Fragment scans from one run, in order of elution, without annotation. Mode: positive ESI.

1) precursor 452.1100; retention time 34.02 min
452.1056 : 14 / 437.0819 : 4 / 436.0786 : 8 / 435.1064 : 6 / 434.0948 : 8 / 433.0916 : 19 / 424.1106 : 10 / 423.1071 : 25
409.0885 : 6 / 408.1157 : 14 / 408.0840 : 11 / 407.1122 : 35 / 406.1003 : 3 / 405.0966 : 8 / 395.1123 : 5 / 392.0883 : 7
377.1017 : 5 / 315.0859 : 5 / 300.0990 : 9 / 299.0911 : 10 / 287.0548 : 4 / 276.0627 : 9 / 275.0547 : 96 / 271.0960 : 5
270.0883 : 5 / 269.0806 : 5 / 249.0393 : 4 / 213.1484 : 8 / 207.0288 : 4 / 186.0674 : 4 / 179.0703 : 68 / 178.0624 : 100
151.0753 : 3

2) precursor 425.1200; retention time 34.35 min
425.1228 : 34 / 408.0796 : 7 / 407.1121 : 12 / 407.0760 : 100 / 389.1023 : 3 / 379.1176 : 8 / 351.1225 : 4 / 301.0343 : 4
286.0834 : 3 / 284.0315 : 6 / 283.0237 : 16 / 259.0602 : 5 / 229.0860 : 3 / 214.1519 : 6 / 213.1485 : 37 / 165.0547 : 4
151.0391 : 3

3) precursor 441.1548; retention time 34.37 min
423.1436 : 17 / 256.1094 : 8 / 179.0703 : 100 / 151.0754 : 70

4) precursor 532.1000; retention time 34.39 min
532.0953 : 100 / 515.0972 : 45 / 514.0840 : 6 / 513.0815 : 10 / 505.1127 : 10 / 504.1008 : 8 / 503.0971 : 14 / 487.1022 : 27
485.0872 : 8 / 469.0909 : 5 / 459.1072 : 23 / 410.0629 : 11 / 409.0551 : 47 / 408.0452 : 7 / 407.0398 : 9 / 395.0755 : 14
394.0677 : 32 / 393.0599 : 16 / 392.0523 : 5 / 382.0680 : 19 / 381.0604 : 19 / 379.0771 : 10 / 378.0732 : 28 / 377.0654 : 9
366.0732 : 68 / 365.0653 : 17 / 363.0851 : 8 / 362.0782 : 9 / 353.0655 : 9 / 349.0705 : 7 / 287.0548 : 5 / 274.0471 : 4
273.0392 : 5 / 259.0600 : 9 / 257.0445 : 6 / 245.0445 : 6

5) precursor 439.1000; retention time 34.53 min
439.1025 : 51 / 421.1283 : 94 / 421.0922 : 31 / 421.0557 : 15 / 411.1436 : 14 / 411.1077 : 37 / 407.0763 : 14 / 403.1180 : 38
393.1332 : 46 / 393.0969 : 32 / 390.1101 : 24 / 383.1126 : 20 / 375.1232 : 14 / 365.1382 : 19 / 359.1279 : 14 / 357.0965 : 13
351.0864 : 13 / 339.0865 : 15 / 323.0916 : 19 / 315.0499 : 23 / 301.1071 : 27 / 300.0992 : 21 / 285.0760 : 14 / 275.0551 : 100
273.0395 : 21 / 271.0965 : 26 / 245.0446 : 71 / 243.1017 : 14 / 231.0653 : 20 / 207.0653 : 25 / 179.0704 : 61 / 165.0548 : 61
164.0469 : 48 / 151.0755 : 41 / 151.0391 : 93 / 109.0288 : 36

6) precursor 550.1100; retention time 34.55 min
533.1072 : 20 / 532.0956 : 58 / 531.0920 : 100 / 515.0974 : 37 / 505.1129 : 28 / 504.1007 : 7 / 503.0972 : 11 / 489.1180 : 10
487.1022 : 26 / 469.0915 : 6 / 461.1230 : 9 / 459.1074 : 15 / 411.0707 : 8 / 396.0837 : 6 / 395.0760 : 24 / 394.0682 : 29
393.0604 : 24 / 383.0759 : 88 / 382.0679 : 17 / 381.0605 : 16 / 378.0732 : 7 / 377.0656 : 8 / 367.0811 : 13 / 366.0733 : 32
365.0655 : 58 / 353.0655 : 12 / 349.0706 : 10 / 337.0705 : 6 / 287.0549 : 26 / 273.0393 : 9 / 259.0601 : 8 / 259.0238 : 6
245.0445 : 23 / 231.0288 : 9 / 141.0546 : 8 / 123.0443 : 9

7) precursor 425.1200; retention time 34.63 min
425.1226 : 26 / 408.0795 : 7 / 407.1111 : 6 / 407.0761 : 100 / 397.0919 : 3 / 379.1176 : 6 / 287.0551 : 5 / 284.0315 : 7
283.0237 : 22 / 259.0602 : 4 / 213.1486 : 22 / 165.0547 : 3

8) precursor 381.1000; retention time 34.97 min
381.0969 : 100 / 363.0864 : 7 / 359.0453 : 1 / 353.1020 : 1 / 353.0670 : 1 / 346.0636 : 1 / 345.0604 : 2 / 335.0921 : 1
325.0714 : 1 / 300.0225 : 1 / 299.0188 : 3 / 289.0344 : 1 / 287.0551 : 1 / 273.0396 : 1 / 271.0237 : 2 / 259.0602 : 6
258.0524 : 14 / 257.0445 : 9 / 243.0653 : 3 / 242.0575 : 1 / 229.0495 : 1 / 214.1519 : 1 / 213.1486 : 6 / 179.0704 : 1
151.0390 : 1 / 143.1068 : 1 / 121.0287 : 2

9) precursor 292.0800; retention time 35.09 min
276.0582 : 5 / 275.0547 : 100 / 274.0426 : 4 / 273.0392 : 10 / 259.0600 : 3 / 247.0600 : 6 / 245.0443 : 7 / 231.0650 : 3
229.0494 : 14 / 217.0495 : 4 / 209.0444 : 6 / 201.0546 : 6 / 155.0702 : 13 / 123.0442 : 4

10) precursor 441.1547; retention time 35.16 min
423.1435 : 16 / 423.1076 : 12 / 288.0993 : 4 / 275.0915 : 3 / 257.0807 : 4 / 256.1094 : 9 / 256.0732 : 3 / 229.1799 : 3
226.0822 : 3 / 180.0737 : 4 / 179.0704 : 100 / 151.0754 : 63 / 151.0391 : 3

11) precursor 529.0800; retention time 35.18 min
529.0766 : 100 / 501.0820 : 13 / 486.0900 : 4 / 485.0868 : 43 / 333.0758 : 1 / 324.1556 : 3 / 229.1800 : 3 / 227.1391 : 2
226.1549 : 2 / 211.1693 : 3

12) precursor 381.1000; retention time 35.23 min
381.0966 : 100 / 364.0903 : 1 / 363.0862 : 16 / 359.0448 : 2 / 353.1014 : 1 / 353.0659 : 1 / 345.0602 : 1 / 341.0343 : 1
336.0288 : 1 / 335.1388 : 2 / 335.0918 : 1 / 325.0710 : 1 / 307.0968 : 1 / 299.0185 : 2 / 289.0346 : 1 / 273.0400 : 1
271.0240 : 1 / 259.0601 : 7 / 258.0522 : 15 / 257.0444 : 12 / 243.0652 : 3 / 242.0574 : 1 / 229.0495 : 2 / 214.1518 : 2
213.1485 : 12 / 179.0703 : 1 / 151.0390 : 1 / 123.1170 : 1 / 121.0287 : 1

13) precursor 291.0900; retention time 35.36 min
275.0548 : 48 / 274.0424 : 4 / 273.0754 : 10 / 273.0392 : 41 / 263.0914 : 7 / 263.0550 : 6 / 259.0600 : 78 / 247.0601 : 7
245.0807 : 8 / 245.0445 : 21 / 241.0494 : 5 / 231.0651 : 49 / 230.0528 : 6 / 229.0494 : 26 / 219.0651 : 5 / 217.0859 : 5
217.0495 : 13 / 213.0545 : 12 / 209.0444 : 100 / 203.0702 : 10 / 201.0546 : 14 / 166.0942 : 3 / 153.0546 : 11 / 151.0389 : 4
141.0546 : 14 / 139.0390 : 5 / 123.0443 : 9 / 109.0287 : 4 / 97.0653 : 3

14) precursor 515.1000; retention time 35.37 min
515.0970 : 100 / 498.1132 : 1 / 497.1111 : 2 / 487.1027 : 5 / 480.1007 : 2 / 479.1337 : 1 / 479.0972 : 4 / 471.1071 : 1
469.0919 : 1 / 459.1071 : 2 / 451.1025 : 1 / 438.1258 : 1 / 437.1229 : 3 / 423.1072 : 1 / 420.1158 : 5 / 419.1124 : 12
393.0589 : 2 / 392.0523 : 11 / 391.1171 : 2 / 391.0449 : 4 / 378.0735 : 1 / 377.0655 : 1 / 365.0654 : 1 / 349.0703 : 1
329.1023 : 1 / 325.0711 : 1 / 313.0707 : 2 / 301.1073 : 2 / 301.0705 : 1 / 297.0751 : 1 / 281.0806 : 4 / 255.0647 : 1
179.0702 : 1 / 165.0546 : 2 / 151.0389 : 1 / 131.0704 : 1

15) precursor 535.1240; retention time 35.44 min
535.1215 : 54 / 517.1127 : 69 / 516.1008 : 25 / 500.1059 : 12 / 499.1024 : 29 / 491.1335 : 23 / 489.1181 : 23 / 488.1064 : 9
481.0918 : 18 / 471.1079 : 14 / 411.0688 : 17 / 410.0591 : 23 / 409.0558 : 9 / 397.0919 : 100 / 396.0837 : 70 / 395.0759 : 59
394.0674 : 12 / 382.1046 : 15 / 382.0663 : 9 / 379.0809 : 24 / 378.0729 : 16 / 367.0803 : 32 / 366.0721 : 11 / 365.0662 : 9
351.0862 : 10 / 349.0704 : 9 / 288.0584 : 26 / 287.0551 : 30 / 275.0553 : 37 / 274.0458 : 14 / 273.0760 : 14 / 273.0395 : 20
260.0639 : 10 / 259.0603 : 41 / 258.0525 : 25 / 245.0445 : 18

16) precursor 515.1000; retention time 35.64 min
515.0972 : 100 / 498.1118 : 2 / 497.1096 : 4 / 487.1026 : 4 / 480.1008 : 3 / 479.1337 : 2 / 479.0972 : 7 / 465.1185 : 1
459.1074 : 2 / 451.1387 : 1 / 451.1020 : 2 / 438.1266 : 3 / 437.1233 : 6 / 433.0921 : 1 / 423.1077 : 2 / 420.1157 : 9
419.1124 : 23 / 395.1125 : 2 / 393.0588 : 2 / 392.0524 : 16 / 391.1174 : 3 / 391.0447 : 6 / 377.1026 : 2 / 377.0655 : 2
365.0659 : 2 / 329.1020 : 2 / 325.0707 : 2 / 313.0707 : 2 / 301.1071 : 3 / 301.0707 : 2 / 299.0916 : 2 / 297.0761 : 1
282.0840 : 2 / 281.0808 : 6 / 165.0547 : 2 / 151.0390 : 2

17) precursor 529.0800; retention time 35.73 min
529.0764 : 100 / 511.0658 : 2 / 502.0843 : 2 / 501.0815 : 29 / 486.0896 : 3 / 485.0866 : 49 / 483.0713 : 2 / 473.0872 : 4
349.1067 : 3 / 349.0710 : 2 / 333.0755 : 5 / 324.1554 : 3 / 259.0599 : 2 / 241.0859 : 2 / 230.2478 : 7 / 230.1833 : 3
229.1798 : 18 / 226.1547 : 2 / 211.1692 : 6 / 151.0391 : 2 / 133.0860 : 2 / 89.0603 : 2

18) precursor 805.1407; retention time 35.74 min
805.1373 : 31 / 787.1295 : 20 / 759.1340 : 6 / 682.0938 : 49 / 681.0871 : 100 / 667.1086 : 17 / 666.0995 : 9 / 654.0992 : 15
653.0900 : 31 / 652.1225 : 6 / 638.1048 : 24 / 637.0967 : 6 / 559.0873 : 32 / 546.0789 : 34 / 545.0712 : 12 / 541.0750 : 7
531.0914 : 27 / 530.0828 : 14 / 529.0776 : 17 / 515.0970 : 14 / 514.0886 : 17 / 513.0829 : 10 / 503.0982 : 9 / 501.0801 : 6
408.0435 : 6 / 407.0396 : 36 / 395.0758 : 7 / 394.0674 : 7 / 393.0602 : 9 / 379.0811 : 9 / 378.0728 : 20 / 331.0789 : 7
319.0447 : 7 / 287.0548 : 15 / 273.0395 : 9 / 259.0602 : 18

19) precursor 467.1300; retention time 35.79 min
467.1339 : 11 / 450.0904 : 6 / 449.1192 : 3 / 449.0868 : 82 / 425.1227 : 5 / 422.0950 : 6 / 421.0917 : 89 / 420.0840 : 4
407.1126 : 8 / 406.0685 : 4 / 403.0810 : 6 / 393.0968 : 10 / 389.1021 : 9 / 375.0863 : 6 / 343.0811 : 6 / 331.1180 : 5
329.1023 : 4 / 315.0862 : 69 / 311.0547 : 4 / 301.0707 : 9 / 297.0758 : 23 / 289.0343 : 16 / 287.0913 : 32 / 286.0837 : 8
285.0757 : 5 / 273.0757 : 31 / 269.0808 : 100 / 259.0963 : 5 / 259.0602 : 5 / 257.0808 : 20 / 245.1384 : 4 / 245.0808 : 20
243.0652 : 8 / 217.0860 : 5 / 179.0705 : 8 / 178.0625 : 41

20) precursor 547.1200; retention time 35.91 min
547.1238 : 4 / 531.0916 : 5 / 530.0799 : 10 / 529.0765 : 100 / 519.0920 : 16 / 517.0772 : 4 / 516.1006 : 7 / 515.0973 : 92
502.0858 : 3 / 501.0815 : 25 / 488.1059 : 3 / 487.1021 : 46 / 483.0703 : 4 / 473.0867 : 8 / 460.1116 : 4 / 459.1073 : 54
431.1117 : 4 / 423.0346 : 4 / 378.0734 : 3 / 349.0698 : 3 / 334.0834 : 8 / 333.0756 : 8 / 319.0446 : 12 / 301.0340 : 14
287.0547 : 3 / 275.0548 : 11 / 273.0393 : 9 / 259.0599 : 9 / 245.0444 : 29 / 179.0703 : 4

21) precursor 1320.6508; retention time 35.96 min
789.1474 : 3 / 758.5381 : 22 / 742.5151 : 7 / 741.5120 : 100 / 740.5279 : 45 / 723.5010 : 31 / 557.3295 : 10 / 553.4328 : 3
540.3032 : 11 / 539.3188 : 7 / 532.0950 : 4 / 531.0925 : 13 / 522.2919 : 8 / 512.3074 : 6 / 457.3748 : 9 / 443.2864 : 15
440.3478 : 34 / 439.3643 : 33 / 425.2760 : 5 / 415.2917 : 5 / 409.2081 : 4 / 399.1872 : 3 / 381.1781 : 3 / 371.1927 : 4
316.2594 : 29 / 302.1710 : 42 / 299.2329 : 32 / 298.2488 : 17 / 284.1604 : 62 / 282.2064 : 5 / 256.1656 : 10 / 202.2165 : 13
189.0871 : 4 / 114.1281 : 7

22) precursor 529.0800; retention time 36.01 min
529.0765 : 100 / 511.0659 : 2 / 501.0816 : 19 / 486.0898 : 3 / 485.0867 : 45 / 483.0710 : 1 / 473.0872 : 2 / 349.1070 : 2
333.0757 : 2 / 241.0856 : 2 / 229.1799 : 3 / 228.1677 : 2 / 227.1642 : 2 / 211.1693 : 3 / 151.0390 : 1 / 133.0860 : 2
89.0603 : 2

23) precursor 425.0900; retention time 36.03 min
425.0869 : 63 / 408.0798 : 6 / 407.0762 : 100 / 406.0641 : 6 / 302.0419 : 14 / 301.0343 : 77 / 287.0550 : 6 / 283.0236 : 5
259.0601 : 5 / 213.1486 : 16 / 179.0705 : 3

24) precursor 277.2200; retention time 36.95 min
277.2163 : 10 / 261.0759 : 8 / 243.0653 : 24 / 232.0686 : 3 / 231.0653 : 39 / 203.0915 : 4 / 158.0530 : 4 / 157.0496 : 100
149.1327 : 3 / 133.0497 : 3

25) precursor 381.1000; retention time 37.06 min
381.0962 : 56 / 353.0656 : 3 / 258.0523 : 32 / 257.0444 : 100 / 243.0652 : 7 / 229.0495 : 7 / 228.0780 : 3

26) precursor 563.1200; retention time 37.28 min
563.1183 : 47 / 545.1073 : 6 / 531.0922 : 20 / 517.1132 : 4 / 513.0816 : 11 / 503.0969 : 19 / 481.0768 : 7 / 465.2137 : 5
463.1980 : 4 / 440.0723 : 12 / 439.0659 : 78 / 411.0707 : 7 / 396.0802 : 7 / 395.0761 : 100 / 393.0602 : 4 / 381.0603 : 7
366.1449 : 15 / 364.1291 : 9 / 338.1496 : 9 / 310.0832 : 4 / 287.0551 : 10 / 286.1550 : 12 / 279.1340 : 13 / 273.0757 : 8
271.0236 : 6 / 263.0548 : 5 / 259.0601 : 15 / 251.1391 : 5 / 245.0445 : 5 / 185.0445 : 5 / 179.0704 : 6 / 170.0601 : 4
167.0340 : 23 / 159.0918 : 18 / 151.0390 : 5 / 72.0815 : 5

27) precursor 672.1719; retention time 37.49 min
637.1353 : 3 / 545.1078 : 6 / 410.0949 : 4 / 409.0917 : 100 / 397.0920 : 8 / 395.0763 : 11 / 391.0811 : 4 / 381.0967 : 12
380.0889 : 9 / 379.0817 : 5 / 369.0967 : 7 / 363.0863 : 7 / 353.1020 : 12 / 335.0913 : 8 / 325.1069 : 10 / 307.0965 : 5
299.2331 : 5 / 299.0549 : 5 / 297.1121 : 11 / 287.0551 : 8 / 285.2061 : 3 / 260.0637 : 3 / 259.0601 : 45 / 241.1797 : 11
215.1392 : 4 / 187.1441 : 4 / 114.1281 : 4 / 109.0289 : 3

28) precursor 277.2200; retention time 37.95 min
277.2163 : 29 / 261.0758 : 24 / 259.2057 : 4 / 259.0602 : 3 / 243.0653 : 5 / 231.0653 : 5 / 203.0914 : 4 / 158.0529 : 4
157.0496 : 100 / 149.1326 : 3 / 133.0497 : 3 / 121.1015 : 4

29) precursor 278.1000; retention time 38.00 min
262.0791 : 5 / 261.0757 : 100 / 243.0652 : 18 / 158.0529 : 8 / 157.0496 : 77 / 149.0234 : 21 / 133.0497 : 3

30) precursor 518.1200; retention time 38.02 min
518.1163 : 67 / 501.1176 : 4 / 491.1335 : 5 / 473.1232 : 8 / 463.1388 : 16 / 445.1281 : 4 / 395.0730 : 10 / 394.0668 : 30
393.0604 : 33 / 380.0872 : 3 / 379.0806 : 10 / 378.0732 : 6 / 366.0713 : 4 / 365.0656 : 6 / 351.0862 : 5 / 335.0914 : 4
325.1071 : 5 / 324.0991 : 6 / 323.0914 : 8 / 313.0706 : 6 / 299.0914 : 9 / 295.0965 : 10 / 285.0756 : 3 / 271.0600 : 10
261.0758 : 9 / 260.0679 : 10 / 259.0601 : 100 / 243.0652 : 7 / 205.0859 : 4 / 204.0782 : 4 / 151.0390 : 8 / 121.0287 : 3

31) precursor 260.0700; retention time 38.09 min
243.0651 : 93 / 233.0809 : 5 / 232.0684 : 18 / 231.0651 : 100 / 215.0702 : 18 / 203.0704 : 4 / 175.0754 : 6 / 109.0651 : 5
108.0573 : 5

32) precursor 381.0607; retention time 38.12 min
381.0606 : 100 / 363.0863 : 11 / 335.0915 : 2 / 259.0603 : 2 / 258.0524 : 11 / 257.0444 : 29 / 243.0653 : 4 / 242.0573 : 1
229.0495 : 3 / 228.0782 : 1 / 105.0339 : 1

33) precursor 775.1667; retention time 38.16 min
775.1683 : 48 / 651.1140 : 7 / 636.1244 : 7 / 529.1128 : 30 / 517.1129 : 20 / 516.1045 : 15 / 515.0974 : 54 / 511.1023 : 8
501.1206 : 5 / 499.1047 : 6 / 499.0678 : 5 / 497.0856 : 6 / 487.1032 : 13 / 457.1857 : 10 / 439.1756 : 5 / 397.0910 : 5
396.0811 : 5 / 395.0767 : 26 / 394.0645 : 10 / 393.0605 : 14 / 381.0982 : 4 / 380.0856 : 5 / 379.0810 : 11 / 378.0736 : 9
367.0816 : 6 / 359.1470 : 5 / 321.1482 : 6 / 284.1604 : 6 / 273.0757 : 24 / 271.0596 : 6 / 260.0679 : 11 / 259.0602 : 100
219.0292 : 5 / 184.0739 : 5 / 179.0705 : 5 / 151.0391 : 48

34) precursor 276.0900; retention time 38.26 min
260.0633 : 5 / 259.0599 : 100 / 248.0633 : 4 / 247.0599 : 16 / 231.0651 : 4 / 230.0528 : 6 / 229.0494 : 31 / 157.0495 : 22

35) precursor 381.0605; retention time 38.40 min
381.0602 : 100 / 363.1210 : 1 / 363.0860 : 3 / 335.0911 : 1 / 287.0546 : 1 / 259.0600 : 1 / 258.0521 : 6 / 257.0442 : 18
243.0650 : 2 / 229.0494 : 1 / 228.0778 : 1 / 121.0286 : 2

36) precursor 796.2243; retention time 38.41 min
520.1319 : 14 / 519.1285 : 71 / 501.1177 : 20 / 491.1339 : 6 / 483.1070 : 3 / 473.1230 : 9 / 463.1390 : 3 / 396.0809 : 5
395.0760 : 45 / 383.0762 : 5 / 381.0950 : 6 / 381.0605 : 7 / 380.0887 : 33 / 379.0811 : 13 / 273.0757 : 11 / 261.0759 : 32
260.0638 : 22 / 259.0600 : 100 / 243.0653 : 7 / 151.0390 : 3 / 137.0597 : 35

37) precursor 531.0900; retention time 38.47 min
531.0917 : 100 / 513.0814 : 3 / 503.0958 : 10 / 502.0847 : 6 / 485.0861 : 3 / 409.0552 : 5 / 408.0470 : 25 / 407.0396 : 80
393.0605 : 8 / 379.0447 : 10 / 378.0732 : 4 / 362.0783 : 3 / 267.1124 : 2

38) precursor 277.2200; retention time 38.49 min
277.2160 : 15 / 261.0756 : 100 / 260.0634 : 8 / 259.0600 : 26 / 243.0650 : 15 / 231.0650 : 4 / 203.0913 : 3 / 158.0528 : 3
157.0495 : 84

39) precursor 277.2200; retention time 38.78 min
277.2162 : 13 / 261.0757 : 23 / 259.0602 : 8 / 258.0844 : 6 / 243.0652 : 4 / 231.0653 : 4 / 203.0914 : 4 / 171.1380 : 5
158.0529 : 4 / 157.0496 : 100 / 133.0497 : 3

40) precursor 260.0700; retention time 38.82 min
243.0651 : 100 / 233.0809 : 7 / 232.0685 : 17 / 231.0651 : 97 / 215.0703 : 18 / 175.0754 : 6 / 109.0651 : 5 / 108.0573 : 5

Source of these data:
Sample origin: Aspergillus nidulans
MS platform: Q Exactive
Preparation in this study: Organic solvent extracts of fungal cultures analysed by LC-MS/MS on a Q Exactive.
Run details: genotype: rpdA knockdown; strain: FGSC A4; extract: organic solvent extract
Data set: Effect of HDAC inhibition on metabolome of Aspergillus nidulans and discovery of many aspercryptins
